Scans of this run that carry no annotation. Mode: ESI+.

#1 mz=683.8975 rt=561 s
102.067: 24.3 / 117.091: 15.6 / 124.080: 26.9 / 129.102: 17.3 / 133.085: 53.6 / 144.076: 10.6 / 146.093: 21.8 / 155.099: 11.1 / 177.112: 29.4 / 188.103: 11.5 / 214.144: 18.5 / 221.139: 10.9 / 253.154: 34.8 / 271.165: 19.5 / 302.150: 11.2 / 342.239: 37.7 / 370.234: 100.0 / 371.237: 19.8 / 483.318: 50.0 / 484.320: 17.0 / 577.338: 13.7 / 683.900: 14.0

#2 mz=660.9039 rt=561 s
102.066: 36.9 / 117.090: 24.1 / 124.080: 46.8 / 129.102: 10.9 / 133.085: 100.0 / 144.076: 17.9 / 146.093: 37.4 / 155.099: 22.1 / 166.090: 13.4 / 168.106: 22.5 / 177.112: 58.3 / 188.103: 15.0 / 199.126: 11.7 / 210.117: 9.3 / 221.139: 12.3 / 239.139: 12.5 / 328.222: 10.4 / 342.202: 21.0 / 356.218: 26.8 / 370.235: 12.4 / 455.287: 16.7 / 469.303: 16.3

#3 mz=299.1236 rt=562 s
95.046: 1.3 / 95.084: 1.2 / 97.100: 1.5 / 103.053: 2.0 / 105.032: 100.0 / 105.070: 1.3 / 106.036: 5.7 / 129.033: 1.2 / 129.102: 1.5 / 135.078: 1.6 / 147.043: 1.3 / 157.030: 1.7 / 165.048: 1.7 / 175.037: 3.4 / 178.078: 11.5 / 179.086: 31.5 / 180.090: 5.6 / 191.086: 1.9 / 197.073: 4.1 / 207.080: 13.0 / 208.083: 1.5 / 225.092: 2.2

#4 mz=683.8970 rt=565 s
102.066: 27.7 / 117.090: 22.7 / 124.080: 31.7 / 129.102: 12.3 / 133.086: 61.8 / 143.117: 12.3 / 146.093: 20.6 / 155.099: 13.9 / 166.090: 11.2 / 168.107: 15.0 / 177.112: 34.0 / 253.155: 47.6 / 271.165: 29.9 / 342.239: 32.2 / 370.234: 100.0 / 371.236: 20.6 / 384.248: 13.2 / 483.317: 56.2 / 484.321: 12.8 / 584.344: 12.0 / 679.884: 15.7 / 683.897: 30.1

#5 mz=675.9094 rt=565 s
102.066: 35.5 / 124.080: 39.2 / 129.102: 39.2 / 133.085: 69.2 / 146.093: 24.0 / 177.112: 32.9 / 200.129: 25.5 / 219.080: 28.8 / 231.081: 32.3 / 239.139: 27.3 / 265.086: 100.0 / 293.081: 75.4 / 328.223: 29.3 / 339.123: 88.9 / 340.126: 23.6 / 342.239: 30.9 / 356.218: 66.8 / 370.234: 72.7 / 469.302: 38.2 / 483.318: 40.4 / 671.902: 42.5 / 672.403: 23.8

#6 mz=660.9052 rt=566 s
102.066: 13.6 / 117.090: 13.0 / 124.080: 20.4 / 129.102: 36.5 / 133.085: 33.1 / 146.093: 11.6 / 155.098: 10.9 / 172.133: 15.8 / 177.112: 14.4 / 182.117: 13.4 / 200.128: 24.5 / 239.139: 37.3 / 257.150: 14.3 / 328.224: 40.1 / 329.183: 18.1 / 356.218: 100.0 / 357.221: 21.8 / 370.234: 24.0 / 442.267: 10.9 / 469.302: 60.3 / 470.305: 15.7 / 561.351: 16.1

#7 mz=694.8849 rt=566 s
102.067: 2.8 / 117.091: 2.6 / 124.080: 3.8 / 133.086: 7.1 / 146.093: 2.2 / 177.112: 4.0 / 201.124: 1.7 / 253.154: 3.5 / 267.171: 2.6 / 271.165: 2.1 / 288.076: 4.0 / 343.197: 2.2 / 358.096: 1.7 / 361.105: 100.0 / 362.108: 10.9 / 370.234: 4.3 / 379.116: 5.2 / 384.248: 1.7 / 398.264: 3.6 / 483.319: 2.2 / 511.349: 2.1 / 694.894: 5.5

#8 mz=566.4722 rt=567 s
95.085: 7.6 / 99.078: 3.2 / 102.066: 19.5 / 103.070: 3.3 / 107.085: 4.7 / 109.101: 6.0 / 115.075: 3.4 / 117.091: 9.4 / 124.080: 25.5 / 133.085: 41.4 / 134.087: 3.8 / 135.116: 4.8 / 144.076: 4.3 / 146.094: 9.6 / 147.119: 3.4 / 155.100: 4.6 / 166.091: 4.8 / 177.113: 12.7 / 188.105: 3.2 / 514.432: 3.4 / 531.444: 3.8 / 566.478: 100.0

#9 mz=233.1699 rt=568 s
104.048: 6.9 / 115.053: 30.2 / 117.000: 4.6 / 125.033: 11.9 / 130.025: 10.1 / 134.977: 4.4 / 140.999: 6.7 / 153.027: 5.5 / 165.067: 4.5 / 178.075: 4.5 / 189.070: 5.3 / 190.076: 10.3 / 191.084: 27.1 / 200.062: 7.8 / 201.071: 6.9 / 202.078: 100.0 / 203.084: 81.6 / 204.090: 20.2 / 205.098: 10.3 / 230.078: 4.6 / 231.049: 6.2 / 231.082: 31.5

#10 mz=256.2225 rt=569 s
95.085: 46.5 / 97.101: 13.8 / 113.963: 30.8 / 115.054: 38.2 / 115.963: 12.9 / 116.970: 12.9 / 119.084: 15.1 / 126.966: 20.6 / 156.021: 13.2 / 159.046: 20.0 / 164.986: 17.2 / 190.078: 15.1 / 191.086: 82.8 / 192.092: 54.8 / 202.078: 100.0 / 203.086: 55.7 / 215.084: 30.5 / 217.094: 19.1 / 219.077: 35.7 / 230.076: 27.4 / 231.077: 54.8 / 240.270: 29.2

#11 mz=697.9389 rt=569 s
99.080: 9.1 / 102.066: 19.5 / 117.090: 12.4 / 124.080: 25.0 / 133.085: 49.3 / 144.076: 9.0 / 146.093: 14.7 / 155.099: 10.1 / 157.123: 10.6 / 166.090: 8.4 / 168.107: 7.3 / 177.112: 27.9 / 188.103: 6.5 / 221.139: 10.3 / 253.154: 9.0 / 271.165: 6.4 / 361.105: 100.0 / 362.108: 19.4 / 370.233: 8.5 / 384.249: 6.8 / 694.897: 12.8 / 695.396: 7.8

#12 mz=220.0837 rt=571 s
115.053: 2.6 / 152.062: 1.1 / 165.070: 11.8 / 166.073: 2.0 / 189.070: 18.8 / 190.077: 13.6 / 191.086: 100.0 / 192.091: 29.1 / 193.096: 4.3 / 202.078: 1.3

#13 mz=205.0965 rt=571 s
114.046: 5.4 / 115.053: 6.4 / 126.046: 6.0 / 127.054: 35.5 / 128.061: 21.7 / 129.067: 4.4 / 142.041: 6.1 / 145.064: 6.2 / 155.060: 51.2 / 156.063: 5.7 / 165.070: 11.4 / 176.062: 3.8 / 177.070: 3.8 / 178.078: 21.2 / 179.083: 5.6 / 189.070: 34.5 / 190.077: 42.3 / 191.082: 8.5 / 201.070: 5.8 / 202.078: 87.1 / 203.085: 100.0 / 205.100: 54.1

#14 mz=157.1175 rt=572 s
101.034: 5.6 / 103.053: 5.0 / 104.012: 3.2 / 105.043: 8.8 / 106.998: 4.1 / 113.040: 2.9 / 113.071: 2.8 / 114.045: 3.4 / 115.053: 100.0 / 116.061: 38.2 / 117.064: 4.6 / 125.036: 3.4 / 126.045: 6.8 / 127.053: 60.3 / 128.060: 38.3 / 129.045: 8.4 / 129.067: 11.2 / 129.100: 3.1 / 132.077: 2.9 / 144.056: 45.7 / 145.062: 8.9 / 155.060: 55.2

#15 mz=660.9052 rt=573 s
102.066: 12.7 / 124.080: 17.9 / 133.085: 32.8 / 143.117: 15.4 / 172.133: 13.3 / 177.112: 16.0 / 182.118: 16.9 / 200.128: 16.9 / 225.123: 12.0 / 253.155: 75.6 / 271.165: 47.4 / 328.223: 19.1 / 329.182: 14.6 / 342.203: 20.4 / 342.238: 30.0 / 356.218: 35.7 / 370.234: 100.0 / 371.237: 18.6 / 469.302: 68.7 / 470.304: 20.5 / 561.352: 24.8 / 561.852: 16.3

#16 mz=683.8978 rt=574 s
143.118: 19.0 / 196.133: 13.9 / 214.144: 13.1 / 253.155: 47.2 / 267.170: 63.8 / 268.173: 10.1 / 271.165: 28.5 / 285.181: 36.1 / 329.182: 10.1 / 342.239: 15.7 / 356.254: 32.0 / 370.233: 51.0 / 371.237: 11.2 / 384.249: 100.0 / 385.253: 22.8 / 483.317: 27.4 / 497.333: 49.6 / 498.336: 13.3 / 577.337: 16.6 / 584.345: 12.4 / 679.883: 10.3 / 683.903: 16.1

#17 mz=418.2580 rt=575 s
98.058: 3.8 / 100.039: 2.9 / 100.110: 16.3 / 102.054: 3.5 / 107.085: 8.5 / 119.085: 100.0 / 120.088: 12.8 / 129.054: 2.6 / 133.065: 3.0 / 135.080: 15.9 / 136.043: 3.5 / 136.081: 2.8 / 139.121: 2.9 / 144.066: 4.7 / 149.025: 8.7 / 166.053: 20.8 / 182.048: 8.0 / 224.165: 3.7 / 234.183: 2.5 / 336.254: 16.1 / 340.257: 2.4 / 354.266: 8.8

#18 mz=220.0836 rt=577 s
115.053: 2.5 / 165.070: 10.0 / 166.073: 1.4 / 189.070: 13.0 / 190.077: 11.9 / 191.085: 100.0 / 192.092: 33.4 / 193.097: 4.4 / 203.085: 1.1 / 220.087: 2.6

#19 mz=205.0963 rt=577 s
114.045: 5.7 / 115.053: 7.7 / 126.046: 5.0 / 127.054: 36.4 / 128.061: 26.2 / 129.067: 3.7 / 142.041: 11.0 / 145.064: 6.7 / 155.060: 49.7 / 156.063: 6.9 / 165.070: 15.3 / 166.074: 3.7 / 176.062: 2.9 / 177.071: 4.4 / 178.078: 20.1 / 179.083: 4.6 / 189.070: 40.2 / 190.077: 55.7 / 191.081: 8.5 / 200.061: 2.7 / 202.078: 82.5 / 203.085: 100.0

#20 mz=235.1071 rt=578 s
103.052: 4.1 / 105.032: 7.4 / 115.054: 8.9 / 127.054: 5.7 / 128.061: 5.7 / 129.065: 5.1 / 155.059: 4.9 / 165.070: 5.4 / 190.076: 14.4 / 191.086: 76.1 / 192.093: 36.3 / 193.096: 7.8 / 200.062: 4.7 / 202.078: 100.0 / 203.085: 72.7 / 204.090: 30.9 / 205.098: 10.3 / 218.073: 4.1 / 219.080: 31.3 / 220.088: 82.9 / 221.092: 20.5 / 231.080: 7.4

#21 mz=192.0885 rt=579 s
107.049: 3.9 / 115.053: 9.3 / 118.039: 1.6 / 118.066: 2.1 / 135.045: 1.7 / 139.052: 1.8 / 150.092: 2.3 / 152.062: 6.9 / 154.074: 2.6 / 163.088: 5.1 / 164.061: 4.6 / 164.104: 4.1 / 165.070: 36.5 / 165.107: 1.6 / 166.072: 5.6 / 176.061: 2.2 / 177.067: 2.8 / 178.078: 3.5 / 187.059: 2.1 / 189.070: 81.4 / 190.077: 34.9 / 192.092: 100.0

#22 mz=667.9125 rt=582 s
99.079: 15.6 / 102.066: 46.0 / 117.090: 20.4 / 124.080: 57.2 / 133.085: 100.0 / 144.077: 13.2 / 146.094: 31.1 / 155.099: 22.4 / 166.090: 12.9 / 168.107: 13.5 / 177.112: 47.5 / 188.103: 11.4 / 199.125: 13.3 / 221.138: 18.3 / 253.154: 20.3 / 271.166: 11.3 / 342.238: 11.6 / 356.217: 22.7 / 370.233: 33.5 / 469.301: 17.1 / 483.317: 13.7 / 568.359: 10.4

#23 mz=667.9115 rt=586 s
99.080: 13.0 / 102.067: 29.0 / 117.090: 23.8 / 124.080: 34.0 / 129.102: 19.9 / 133.085: 68.7 / 144.077: 12.4 / 146.093: 22.2 / 177.112: 34.8 / 214.144: 15.4 / 239.139: 12.5 / 253.155: 18.4 / 329.183: 13.8 / 342.238: 38.7 / 356.218: 17.2 / 370.233: 100.0 / 371.236: 20.2 / 483.317: 57.5 / 484.319: 13.1 / 561.351: 15.6 / 561.852: 12.7 / 568.358: 12.7

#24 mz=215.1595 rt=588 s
95.085: 2.9 / 97.968: 3.3 / 98.058: 8.1 / 104.054: 3.3 / 108.003: 3.2 / 111.043: 5.9 / 115.053: 6.4 / 130.087: 4.4 / 140.141: 3.2 / 142.038: 4.8 / 143.971: 3.3 / 154.903: 3.2 / 161.096: 4.8 / 165.072: 5.2 / 176.059: 3.6 / 189.071: 24.2 / 190.078: 12.0 / 190.892: 3.5 / 191.085: 100.0 / 192.092: 18.0 / 203.082: 7.6 / 212.116: 3.1

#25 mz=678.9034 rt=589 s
99.079: 12.9 / 102.066: 42.3 / 117.090: 33.0 / 124.080: 49.1 / 129.102: 12.7 / 133.085: 100.0 / 144.076: 17.4 / 146.093: 25.9 / 155.099: 23.5 / 166.090: 16.0 / 168.107: 16.6 / 177.112: 41.8 / 188.103: 13.1 / 199.126: 11.6 / 214.144: 12.5 / 221.139: 17.5 / 253.155: 13.1 / 342.239: 20.3 / 370.235: 46.6 / 483.318: 26.9 / 572.342: 14.2 / 678.909: 54.5

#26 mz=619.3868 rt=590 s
102.066: 41.3 / 117.090: 21.3 / 124.080: 53.8 / 129.102: 24.9 / 133.085: 82.3 / 144.076: 14.4 / 146.093: 29.0 / 155.098: 15.6 / 168.107: 14.9 / 177.112: 41.3 / 186.149: 18.1 / 200.128: 12.0 / 214.143: 22.7 / 221.138: 18.9 / 232.129: 24.2 / 253.155: 26.4 / 342.239: 46.5 / 370.234: 100.0 / 371.237: 24.0 / 483.318: 50.1 / 484.321: 15.9 / 512.824: 16.6

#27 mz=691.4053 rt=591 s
102.066: 53.1 / 117.090: 23.8 / 124.080: 52.7 / 133.086: 100.0 / 144.076: 17.1 / 146.093: 29.9 / 155.098: 11.5 / 166.090: 15.1 / 168.107: 10.6 / 177.112: 39.6 / 196.133: 24.8 / 201.123: 9.5 / 267.170: 64.3 / 285.181: 25.8 / 343.198: 10.4 / 356.255: 11.7 / 384.249: 32.2 / 398.265: 10.6 / 497.332: 9.6 / 686.892: 15.5 / 687.393: 18.1 / 689.899: 46.3

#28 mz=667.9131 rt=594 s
102.066: 41.2 / 117.090: 29.0 / 124.080: 56.6 / 129.101: 13.8 / 133.085: 100.0 / 144.076: 16.5 / 146.093: 32.5 / 155.099: 23.6 / 166.090: 14.2 / 168.107: 16.2 / 177.112: 47.3 / 188.104: 12.3 / 210.116: 11.5 / 221.139: 16.6 / 239.139: 10.6 / 253.155: 9.7 / 328.224: 11.9 / 342.239: 12.7 / 356.218: 31.8 / 370.234: 28.4 / 469.301: 18.8 / 483.318: 17.2

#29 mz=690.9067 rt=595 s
102.067: 44.5 / 117.090: 21.6 / 124.080: 53.8 / 133.085: 100.0 / 144.077: 14.3 / 146.093: 27.7 / 155.099: 19.5 / 166.090: 15.2 / 168.108: 10.7 / 177.112: 51.7 / 199.125: 12.3 / 221.139: 21.0 / 267.171: 37.7 / 285.181: 26.0 / 356.254: 10.3 / 384.249: 34.5 / 398.265: 20.3 / 497.334: 17.7 / 584.342: 9.4 / 686.894: 17.1 / 687.396: 13.1 / 690.905: 11.9

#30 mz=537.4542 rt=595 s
102.067: 2.0 / 117.091: 1.2 / 124.080: 1.6 / 129.101: 5.7 / 130.086: 10.9 / 133.086: 4.2 / 147.113: 18.8 / 148.117: 1.4 / 155.098: 1.0 / 198.222: 2.3 / 240.232: 3.9 / 258.242: 1.8 / 260.195: 1.5 / 266.285: 1.1 / 280.225: 100.0 / 281.228: 16.7 / 282.235: 1.6 / 284.293: 1.4 / 348.329: 1.1 / 366.338: 4.3 / 367.342: 1.5

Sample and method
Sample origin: Photorhabdus or Xenorhabdus
MS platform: impact
Preparation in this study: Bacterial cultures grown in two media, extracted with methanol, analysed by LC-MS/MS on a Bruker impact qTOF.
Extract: methanol
Material: bacterial culture extract
Method: Bruker impact qTOF LC-MS/MS
Data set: PhotoXeno Thai screen
